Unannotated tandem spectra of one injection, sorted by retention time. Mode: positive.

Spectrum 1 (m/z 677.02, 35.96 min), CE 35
335.70 -- 43
422.23 -- 45
449.20 -- 42
461.28 -- 65
630.33 -- 46
640.93 -- 100
645.86 -- 29
651.27 -- 36
658.16 -- 70
668.76 -- 88

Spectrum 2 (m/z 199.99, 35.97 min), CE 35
158.79 -- 100
181.93 -- 5

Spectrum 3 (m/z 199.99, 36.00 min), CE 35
83.94 -- 3
98.01 -- 2
158.84 -- 100
182.07 -- 4

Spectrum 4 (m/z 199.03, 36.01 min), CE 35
68.92 -- 36
80.90 -- 41
82.81 -- 67
92.89 -- 35
95.01 -- 49
97.02 -- 58
110.88 -- 68
120.93 -- 35
157.96 -- 100
181.00 -- 51

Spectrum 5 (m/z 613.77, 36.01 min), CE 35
305.52 -- 25
306.49 -- 25
307.43 -- 100
353.01 -- 27
533.85 -- 10
567.91 -- 25
577.43 -- 27
581.48 -- 32
595.40 -- 28
596.11 -- 10

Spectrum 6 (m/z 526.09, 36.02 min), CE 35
175.00 -- 37
327.50 -- 100
367.27 -- 97
462.11 -- 34
468.10 -- 33
494.40 -- 29
507.85 -- 46
508.85 -- 97
509.46 -- 31
516.88 -- 41

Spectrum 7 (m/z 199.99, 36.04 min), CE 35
158.88 -- 100
181.98 -- 3

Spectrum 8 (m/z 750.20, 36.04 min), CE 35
397.61 -- 49
557.14 -- 70
566.61 -- 29
570.37 -- 38
661.12 -- 64
669.00 -- 69
685.57 -- 60
687.58 -- 45
719.50 -- 100
732.78 -- 21

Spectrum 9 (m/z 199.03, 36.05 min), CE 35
68.94 -- 35
80.89 -- 43
82.89 -- 77
96.88 -- 100
99.87 -- 38
106.97 -- 51
110.96 -- 63
127.96 -- 34
157.88 -- 64
181.10 -- 38

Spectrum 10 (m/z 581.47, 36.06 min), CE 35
300.60 -- 25
315.13 -- 34
395.47 -- 29
534.99 -- 30
539.58 -- 25
548.48 -- 100
557.23 -- 32
562.89 -- 58
563.79 -- 90
564.50 -- 63

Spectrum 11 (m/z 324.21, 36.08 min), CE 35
213.10 -- 4
268.06 -- 32
269.24 -- 100
279.83 -- 2
307.14 -- 3

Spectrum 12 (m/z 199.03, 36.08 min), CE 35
68.81 -- 38
80.80 -- 68
82.96 -- 71
94.97 -- 40
96.95 -- 79
106.96 -- 56
110.99 -- 87
120.95 -- 31
157.97 -- 100
181.01 -- 37

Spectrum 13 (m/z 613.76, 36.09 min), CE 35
306.30 -- 34
307.38 -- 100
417.68 -- 13
509.57 -- 16
510.68 -- 17
523.36 -- 20
567.51 -- 15
572.49 -- 18
596.04 -- 29
605.81 -- 13

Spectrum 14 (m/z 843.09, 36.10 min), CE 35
584.99 -- 27
639.96 -- 21
692.48 -- 14
762.48 -- 84
766.71 -- 26
782.44 -- 24
797.01 -- 100
807.71 -- 31

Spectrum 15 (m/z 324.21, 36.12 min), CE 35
211.98 -- 3
213.00 -- 4
268.15 -- 34
269.17 -- 100
307.08 -- 8

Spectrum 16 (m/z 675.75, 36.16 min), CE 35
381.11 -- 96
417.29 -- 39
557.68 -- 65
559.36 -- 95
583.33 -- 54
608.00 -- 53
638.98 -- 100
658.18 -- 86
658.95 -- 100

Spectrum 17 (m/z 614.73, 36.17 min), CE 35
307.31 -- 100
308.34 -- 67
310.51 -- 53
323.57 -- 46
339.26 -- 46
371.08 -- 55
411.23 -- 73
415.20 -- 57
597.14 -- 55
603.70 -- 98

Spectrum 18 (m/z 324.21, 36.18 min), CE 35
213.15 -- 3
268.14 -- 26
269.14 -- 100
307.12 -- 6
308.07 -- 2

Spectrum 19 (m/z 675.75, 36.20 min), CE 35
308.49 -- 30
584.82 -- 68
608.74 -- 44
613.59 -- 32
631.60 -- 42
632.41 -- 75
640.18 -- 59
657.56 -- 100
658.40 -- 16
675.86 -- 30

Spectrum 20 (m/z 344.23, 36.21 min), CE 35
302.74 -- 3
327.20 -- 100

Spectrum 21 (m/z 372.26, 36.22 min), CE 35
178.16 -- 3
327.19 -- 100
330.80 -- 3
354.02 -- 3
355.23 -- 4

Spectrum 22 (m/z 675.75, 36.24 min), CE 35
217.09 -- 68
327.22 -- 100
336.47 -- 75
441.10 -- 71
500.42 -- 74
517.84 -- 93
518.52 -- 56
643.08 -- 39
656.70 -- 47
666.60 -- 94

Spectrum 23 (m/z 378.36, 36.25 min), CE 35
192.95 -- 5
297.15 -- 5
307.61 -- 2
315.20 -- 17
333.09 -- 100
337.00 -- 12
354.66 -- 4
360.13 -- 6
361.09 -- 12
362.29 -- 2

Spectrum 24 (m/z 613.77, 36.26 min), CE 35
221.24 -- 41
305.30 -- 72
306.20 -- 37
307.18 -- 100
355.28 -- 32
415.52 -- 52
455.38 -- 57
568.00 -- 41
595.03 -- 33
596.04 -- 61

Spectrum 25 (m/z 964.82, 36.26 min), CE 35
902.21 -- 100
926.68 -- 44
947.39 -- 65

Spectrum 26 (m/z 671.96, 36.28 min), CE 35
278.90 -- 37
455.33 -- 79
469.41 -- 32
531.19 -- 26
594.40 -- 38
611.20 -- 52
633.67 -- 100
635.60 -- 23
636.75 -- 45
654.43 -- 31

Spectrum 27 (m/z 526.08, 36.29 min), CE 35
277.28 -- 62
287.07 -- 49
324.26 -- 55
366.87 -- 84
385.12 -- 86
480.79 -- 86
484.76 -- 54
497.43 -- 99
507.50 -- 100
508.43 -- 69

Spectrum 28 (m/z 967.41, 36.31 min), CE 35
929.80 -- 100

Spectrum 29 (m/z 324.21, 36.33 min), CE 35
212.05 -- 3
268.10 -- 100

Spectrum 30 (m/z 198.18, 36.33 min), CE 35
68.90 -- 58
80.88 -- 43
82.87 -- 89
92.99 -- 46
94.88 -- 41
96.91 -- 100
106.83 -- 73
113.93 -- 39
120.90 -- 56
180.05 -- 33

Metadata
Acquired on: LTQ-FT (Thermo Fisher Scientific)
Sample: blank injection
Project: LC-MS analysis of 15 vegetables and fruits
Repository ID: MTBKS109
